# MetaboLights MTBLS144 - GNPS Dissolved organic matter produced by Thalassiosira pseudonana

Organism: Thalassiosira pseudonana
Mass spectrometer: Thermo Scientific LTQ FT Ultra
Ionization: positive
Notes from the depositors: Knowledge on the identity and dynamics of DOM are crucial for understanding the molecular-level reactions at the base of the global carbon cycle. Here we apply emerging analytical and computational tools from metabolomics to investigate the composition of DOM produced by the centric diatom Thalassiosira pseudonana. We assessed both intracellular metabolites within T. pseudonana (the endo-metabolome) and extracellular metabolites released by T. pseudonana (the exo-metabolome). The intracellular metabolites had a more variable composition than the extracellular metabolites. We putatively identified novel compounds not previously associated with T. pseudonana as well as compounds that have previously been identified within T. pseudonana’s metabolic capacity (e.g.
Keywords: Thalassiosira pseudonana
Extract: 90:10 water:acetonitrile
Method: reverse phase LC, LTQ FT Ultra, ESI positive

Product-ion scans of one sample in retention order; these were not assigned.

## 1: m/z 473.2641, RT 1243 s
427.058 100
432.063 61
327.063 53
400.345 41
415.170 36
373.231 35
394.830 34
271.910 33
437.226 31
390.065 30

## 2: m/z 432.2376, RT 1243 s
295.039 100
397.120 64
276.971 27
279.093 23
389.819 10
246.998 9
127.018 9
251.135 9
281.077 9
151.004 8

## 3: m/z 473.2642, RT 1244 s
427.118 100
409.295 69
415.189 67
232.994 57
426.027 52
432.243 51
410.736 40
304.850 39
347.989 35
412.932 32

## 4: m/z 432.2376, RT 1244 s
294.993 100
397.071 83
133.104 40
277.057 31
279.079 19
281.102 16
127.050 15
247.071 11
251.223 10
259.156 8

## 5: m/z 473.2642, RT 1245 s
427.228 100
426.046 79
317.007 73
455.238 54
263.799 50
437.012 40
326.956 39
442.842 39
430.728 38
429.413 31

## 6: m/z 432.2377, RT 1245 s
295.054 100
397.124 74
277.009 37
133.041 36
279.051 17
281.026 15
246.975 13
259.181 9
251.187 8
127.007 8

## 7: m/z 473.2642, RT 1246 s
404.976 100
427.162 82
389.729 80
426.374 79
431.333 73
428.930 60
416.294 60
444.892 50
327.008 50
283.072 44

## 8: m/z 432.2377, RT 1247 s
295.068 100
397.128 70
133.096 42
277.134 29
279.163 15
281.044 14
127.036 12
247.067 10
151.085 8
258.957 7

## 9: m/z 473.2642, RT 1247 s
426.955 100
337.712 24
400.395 24
443.502 21
214.246 20
324.896 20
409.108 17
415.018 17
379.989 15
339.335 14

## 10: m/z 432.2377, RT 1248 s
294.961 100
397.111 65
133.099 36
277.185 28
279.169 15
280.923 15
127.106 12
246.988 9
259.052 7
151.011 6

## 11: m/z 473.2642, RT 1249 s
426.975 100
415.453 47
235.033 43
430.451 36
326.900 36
319.735 28
412.384 25
392.118 23
397.083 23
404.898 22

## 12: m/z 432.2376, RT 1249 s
295.033 100
397.088 98
133.090 40
277.085 32
281.026 14
279.187 14
247.023 13
127.059 11
151.134 7
251.181 6

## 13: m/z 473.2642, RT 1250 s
427.007 100
431.961 71
397.346 69
425.988 49
432.678 44
215.804 38
316.893 38
405.770 36
326.688 30
431.231 28

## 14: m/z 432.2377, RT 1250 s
295.057 100
397.202 60
133.073 45
277.038 29
385.020 25
279.086 20
390.949 16
246.838 14
389.847 13
127.119 12

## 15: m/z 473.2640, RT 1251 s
427.220 100
431.088 94
432.077 85
324.793 81
426.680 63
417.059 37
442.703 31
319.031 26
396.974 20
444.870 19

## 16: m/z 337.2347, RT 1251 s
127.077 100
295.814 93
129.092 28
294.991 16
291.054 16
296.807 9
128.104 5
281.307 2

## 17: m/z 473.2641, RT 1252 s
426.998 100
324.850 69
390.255 63
432.026 48
409.085 46
425.887 44
354.990 40
328.253 34
373.784 32
431.234 32

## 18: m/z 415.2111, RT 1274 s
119.054 100
295.122 23
133.070 18
368.911 12
247.070 10
277.090 8
279.112 8
259.182 8
374.038 7
302.045 7

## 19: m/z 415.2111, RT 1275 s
119.084 100
295.167 26
133.061 20
277.057 13
302.125 10
279.111 9
373.744 8
247.195 7
368.915 7
373.152 5

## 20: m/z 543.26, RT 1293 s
303.107 100
509.217 70
510.237 21
304.123 17
427.191 13
444.099 13
362.029 12
402.234 11
321.053 10
301.149 5

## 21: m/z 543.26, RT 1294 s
303.039 100
509.201 82
510.222 24
427.108 16
304.091 15
444.090 13
361.955 12
320.969 11
402.161 9
301.018 8

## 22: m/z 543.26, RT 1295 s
303.068 100
509.225 72
510.225 23
304.036 15
427.161 15
362.031 12
444.100 11
402.148 10
320.980 9
301.070 7

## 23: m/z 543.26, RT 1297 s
303.110 100
509.189 71
510.224 22
444.124 14
427.115 13
304.054 13
361.995 11
321.026 10
402.100 9
301.076 7

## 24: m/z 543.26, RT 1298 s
303.012 100
509.201 74
510.226 22
444.050 12
304.099 12
427.106 11
361.888 11
402.183 9
320.876 8
301.001 7

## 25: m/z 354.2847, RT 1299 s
174.852 100
103.066 91
312.914 20
313.955 12
312.097 5
323.904 3

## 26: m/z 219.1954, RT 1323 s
145.078 100
89.108 99
163.097 59
107.040 29
101.049 9

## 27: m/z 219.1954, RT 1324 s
89.112 100
145.080 99
163.092 60
107.090 29
101.034 9

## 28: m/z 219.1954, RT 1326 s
145.068 100
89.069 99
163.078 56
107.079 28
101.068 10
176.786 3
177.978 2

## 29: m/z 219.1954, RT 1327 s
145.031 100
89.064 99
163.090 55
107.106 28
101.050 8

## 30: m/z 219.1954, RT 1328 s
145.058 100
89.112 97
163.069 57
107.074 30
101.017 10
177.947 4
177.076 3

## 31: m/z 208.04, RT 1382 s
166.859 100
165.978 65
127.092 59
161.052 18
131.114 3
179.200 3
149.164 3
151.004 2
153.196 2

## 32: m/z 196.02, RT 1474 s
154.939 100
153.923 36
167.059 8
138.157 5
133.088 4
155.962 4
175.188 3
149.188 3

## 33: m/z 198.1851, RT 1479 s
156.974 100
155.974 92
107.094 37
95.114 37
93.119 35
151.068 21
171.188 20
96.119 14
157.870 12
142.020 9

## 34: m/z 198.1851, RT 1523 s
156.944 100
156.012 89
83.101 69
163.020 35
107.085 30
167.214 30
141.135 25
69.064 24
109.122 17
124.111 13

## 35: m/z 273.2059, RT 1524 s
143.009 100
161.041 72
241.067 44
199.032 20
111.070 19
129.119 12
231.940 10
185.190 9
229.121 6
213.928 6

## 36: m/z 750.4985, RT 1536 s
705.286 100
715.001 31
604.667 29
247.063 28
335.060 26
614.589 23
691.927 22
624.249 20
682.374 19
686.787 16

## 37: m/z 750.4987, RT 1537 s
704.908 100
335.096 96
309.030 80
511.918 41
248.149 36
582.759 35
629.523 28
568.562 28
705.415 27
672.910 26

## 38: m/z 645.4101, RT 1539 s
608.219 100
598.738 90
348.918 66
464.955 46
602.365 38
583.234 38
603.345 34
581.445 32
576.820 28
494.790 27

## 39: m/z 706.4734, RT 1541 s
660.790 100
579.329 63
661.398 43
659.743 43
247.238 35
453.110 27
648.984 24
534.895 23
447.199 21
642.222 19

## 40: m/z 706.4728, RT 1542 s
291.257 100
660.984 93
579.573 46
453.171 43
659.708 25
620.943 22
327.156 21
535.052 20
569.084 17
210.238 16

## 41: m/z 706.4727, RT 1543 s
291.189 100
579.223 94
334.891 77
661.270 54
659.751 42
616.881 32
660.678 30
675.602 29
315.133 27
327.310 27

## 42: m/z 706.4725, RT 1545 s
580.281 100
291.357 85
453.259 75
235.190 72
327.065 65
662.275 50
659.575 46
661.134 42
289.327 39
579.487 38

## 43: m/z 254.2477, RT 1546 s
219.187 100
163.132 17
149.124 14
135.049 13
121.096 10
123.118 10
109.084 8
137.163 6
95.108 6
177.145 5

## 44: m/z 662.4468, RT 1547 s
291.313 100
247.190 97
617.399 47
491.120 45
335.120 35
292.317 26
615.084 23
615.822 20
495.319 20
616.729 18

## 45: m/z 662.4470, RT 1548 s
617.314 100
291.282 93
247.251 49
334.952 37
607.116 36
614.803 36
491.278 34
492.340 20
309.252 15
431.061 15

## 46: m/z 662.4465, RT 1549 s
291.134 100
617.400 51
247.233 28
614.888 25
491.298 22
616.388 21
292.203 15
607.419 15
335.032 12
595.191 11

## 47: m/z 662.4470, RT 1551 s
291.141 100
607.475 62
617.021 42
551.119 36
491.194 25
292.234 24
247.212 24
621.049 16
618.558 15
279.069 11

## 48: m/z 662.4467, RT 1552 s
617.198 100
291.260 78
593.743 56
335.123 41
551.290 33
615.310 33
491.194 32
447.051 30
423.114 29
516.055 28

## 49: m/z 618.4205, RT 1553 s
291.264 100
447.164 68
572.958 56
573.528 41
550.808 24
221.275 19
235.173 18
247.207 17
574.172 15
448.080 14

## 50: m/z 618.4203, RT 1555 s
291.070 100
573.167 96
447.151 88
574.319 37
448.081 24
292.326 24
359.240 23
335.214 23
570.972 22
255.148 18

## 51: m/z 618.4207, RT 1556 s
291.272 100
572.896 92
447.065 92
292.269 38
574.367 37
247.252 33
570.983 19
484.839 17
573.631 17
448.231 16

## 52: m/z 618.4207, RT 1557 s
573.302 100
291.184 72
447.220 46
247.197 33
205.069 20
571.966 17
265.154 15
193.161 15
514.975 12
538.990 11

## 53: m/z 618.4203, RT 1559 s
291.242 100
573.115 53
571.544 29
209.190 27
574.052 26
317.049 26
255.026 23
574.599 21
378.923 20
549.217 18

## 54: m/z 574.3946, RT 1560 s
529.142 100
403.104 71
291.194 52
247.104 25
209.223 18
318.872 18
319.992 16
441.204 12
335.201 11
315.162 10

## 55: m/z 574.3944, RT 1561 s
529.105 100
403.167 76
291.244 53
318.845 32
334.897 21
208.937 17
247.236 15
319.938 10
315.125 9
320.905 9

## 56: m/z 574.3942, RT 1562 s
403.242 100
529.181 85
291.207 50
318.913 50
335.187 23
247.296 22
319.939 19
209.170 19
530.395 12
404.181 11

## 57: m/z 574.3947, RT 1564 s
529.210 100
403.210 89
290.925 42
319.087 31
335.299 27
317.025 25
209.193 17
292.299 17
315.143 15
485.379 13

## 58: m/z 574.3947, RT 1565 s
403.171 100
318.884 70
529.276 68
291.173 56
319.842 25
530.078 25
247.177 23
317.082 23
315.086 19
209.117 17

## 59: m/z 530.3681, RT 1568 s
359.161 100
485.163 79
291.220 34
360.141 29
486.221 23
271.145 16
165.015 10
335.111 9
209.097 8
177.203 6

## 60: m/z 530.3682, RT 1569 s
359.102 100
485.208 85
291.261 42
486.157 20
360.050 16
165.052 13
292.274 11
177.177 9
483.907 8
209.141 7
